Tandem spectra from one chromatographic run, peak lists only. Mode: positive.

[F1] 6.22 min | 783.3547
185.077(9); 184.074(100); 125.001(5)

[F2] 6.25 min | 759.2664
184.074(100); 125.001(6)

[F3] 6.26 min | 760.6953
758.165(12); 186.078(26); 185.077(51)
184.074(100); 125.001(7)

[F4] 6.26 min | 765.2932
760.572(5); 624.506(72); 623.501(100)
186.079(4); 185.077(6); 184.075(13)

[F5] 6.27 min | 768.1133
760.602(23); 760.568(44); 759.571(100)
758.625(6); 758.571(73); 626.513(41)
625.512(15); 624.520(9); 185.077(8)
184.074(53)

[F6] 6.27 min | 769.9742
760.551(6); 759.572(3); 758.573(36)
600.504(5); 503.330(5); 502.338(10)
502.321(5); 478.324(11); 185.077(17)
184.073(100); 125.001(4)

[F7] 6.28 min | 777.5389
777.545(100); 737.444(3); 737.424(1)
664.262(2); 649.427(6); 575.507(8)
502.328(15); 490.300(2); 478.331(17)
419.261(1); 319.185(1); 184.075(3)
125.006(1)

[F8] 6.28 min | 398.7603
319.199(100); 295.200(6); 163.021(3)
163.009(6)

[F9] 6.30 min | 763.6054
623.520(7); 623.487(39); 622.477(20)
580.519(10); 188.082(16); 187.081(19)
186.078(67); 185.077(29); 184.073(100)
87.102(4); 86.102(5)

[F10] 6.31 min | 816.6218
808.583(12); 758.569(100); 504.341(5)
184.073(58); 124.999(5)

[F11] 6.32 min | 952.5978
952.594(15); 758.568(100); 184.074(12)

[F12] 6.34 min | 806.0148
785.593(20); 784.583(22); 782.572(7)
747.579(11); 747.488(17); 746.487(5)
622.497(5); 184.073(100); 124.998(4)

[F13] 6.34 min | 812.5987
812.594(100); 753.485(1); 629.503(1)
629.481(1); 627.529(4); 187.082(1)
186.078(4); 185.076(5); 184.074(13)

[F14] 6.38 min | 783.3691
780.546(4); 185.075(3); 184.074(100)
124.999(3)

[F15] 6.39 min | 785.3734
185.076(6); 184.074(100); 125.001(6)

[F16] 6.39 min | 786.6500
784.097(10); 186.078(21); 185.076(46)
184.074(100); 125.000(6)

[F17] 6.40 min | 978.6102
978.610(15); 784.585(100); 184.073(12)

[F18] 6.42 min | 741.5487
600.507(100); 599.504(12); 314.279(8)
313.273(6)

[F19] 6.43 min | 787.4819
186.078(27); 185.076(37); 184.074(100)
125.001(3)

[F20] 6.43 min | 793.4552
785.589(3); 784.582(100); 185.076(5)
184.073(39)

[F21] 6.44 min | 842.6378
842.635(15); 784.583(100); 184.073(17)

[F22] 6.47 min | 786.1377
783.096(3); 185.077(16); 184.074(100)
125.000(5)

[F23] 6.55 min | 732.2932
713.590(4); 185.076(6); 184.073(100)
125.001(5)

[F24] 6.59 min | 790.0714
790.061(15); 772.566(14); 771.663(6)
186.080(4); 184.793(4); 184.073(100)
125.002(7)

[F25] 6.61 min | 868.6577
868.646(14); 810.600(100); 184.072(13)

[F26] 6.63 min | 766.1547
760.584(99); 625.519(86); 580.539(17)
577.514(6); 504.338(4); 496.339(10)
478.326(7); 185.175(5); 185.077(5)
184.854(6); 184.812(4); 184.073(100)
166.061(6); 125.000(23)

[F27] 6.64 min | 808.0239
792.599(3); 624.508(5); 185.079(5)
184.075(100); 125.002(6)

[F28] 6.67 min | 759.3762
757.175(3); 185.076(15); 184.073(100)

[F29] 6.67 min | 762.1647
185.077(17); 184.074(100); 125.001(6)

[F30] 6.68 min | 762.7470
760.170(12); 186.078(24); 185.077(50)
184.074(100); 125.001(6)

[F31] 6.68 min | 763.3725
186.079(19); 185.078(36); 184.074(100)
125.000(6)

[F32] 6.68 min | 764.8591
762.172(7); 623.505(3); 579.533(100)
187.081(11); 186.078(46); 185.077(41)
184.074(79)

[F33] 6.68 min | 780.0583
780.060(100); 740.469(2); 720.518(4)
666.318(11); 651.957(6); 651.941(8)
651.451(1); 638.935(1); 596.569(1)
596.554(2); 596.527(2); 579.534(9)
578.520(13); 577.533(2); 577.506(8)
518.290(3); 505.341(7); 504.343(18)
479.332(5); 478.330(17); 187.079(4)
186.078(4); 185.074(2); 184.073(6)
162.952(3); 86.096(1)

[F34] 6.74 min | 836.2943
185.077(18); 184.074(100); 125.000(5)

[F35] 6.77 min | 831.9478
811.646(9); 811.604(42); 810.605(66)
810.581(6); 786.599(7); 772.561(34)
648.571(24); 508.381(7); 467.359(9)
186.078(8); 185.076(15); 184.074(100)

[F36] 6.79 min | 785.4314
783.126(6); 185.076(12); 184.073(100)
125.002(4)

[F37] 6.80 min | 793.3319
652.598(6); 652.540(43); 652.518(6)
651.530(100); 504.354(11); 478.317(36)
184.073(48)

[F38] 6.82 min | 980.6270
980.629(18); 786.599(100); 184.073(12)

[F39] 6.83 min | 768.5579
627.532(100); 577.501(3); 184.074(34)

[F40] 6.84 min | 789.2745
786.139(3); 186.078(11); 185.077(28)
184.074(100); 125.001(6)

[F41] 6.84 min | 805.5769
805.575(100); 803.010(8); 746.544(2)
665.499(1); 665.440(12); 664.266(10)
663.450(10); 622.530(1); 603.538(7)
506.362(23); 502.329(27); 502.258(4)
443.237(9); 185.076(3); 184.083(2)
184.073(6)

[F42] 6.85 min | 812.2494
810.610(4); 185.077(17); 184.074(100)
125.000(5)

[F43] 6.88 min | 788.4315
786.107(5); 186.078(9); 185.077(26)
184.074(100); 125.001(4)

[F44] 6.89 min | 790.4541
788.600(7); 788.102(3); 787.608(8)
605.547(9); 187.080(8); 186.079(40)
185.077(39); 184.073(100)

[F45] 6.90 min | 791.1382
789.601(4); 788.128(4); 788.064(5)
651.532(16); 605.543(4); 187.079(14)
186.078(68); 185.078(42); 184.073(100)
127.004(5); 125.000(9); 86.099(5)

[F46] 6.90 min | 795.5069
793.061(4); 787.600(5); 786.599(34)
654.551(52); 653.543(14); 652.543(6)
185.079(12); 184.073(100); 125.000(4)

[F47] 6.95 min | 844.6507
786.597(100); 184.073(17)

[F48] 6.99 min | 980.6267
980.631(27); 786.601(100); 184.074(14)

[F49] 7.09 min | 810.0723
810.067(6); 791.644(7); 785.591(6)
784.575(9); 750.518(5); 725.508(6)
185.076(6); 184.073(100); 125.001(5)

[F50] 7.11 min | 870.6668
870.655(24); 812.614(100); 184.074(14)

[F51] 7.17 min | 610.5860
610.584(70); 593.511(30); 593.485(10)
592.559(27); 575.510(47); 575.486(100)
339.279(47); 338.281(32); 337.272(20)
313.265(36); 312.262(68); 311.261(7)
311.249(5); 149.133(5); 93.078(5)
59.067(39)

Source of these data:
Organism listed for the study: Homo sapiens/Rattus norvegicus
Method: QTOF positive mode
Dataset: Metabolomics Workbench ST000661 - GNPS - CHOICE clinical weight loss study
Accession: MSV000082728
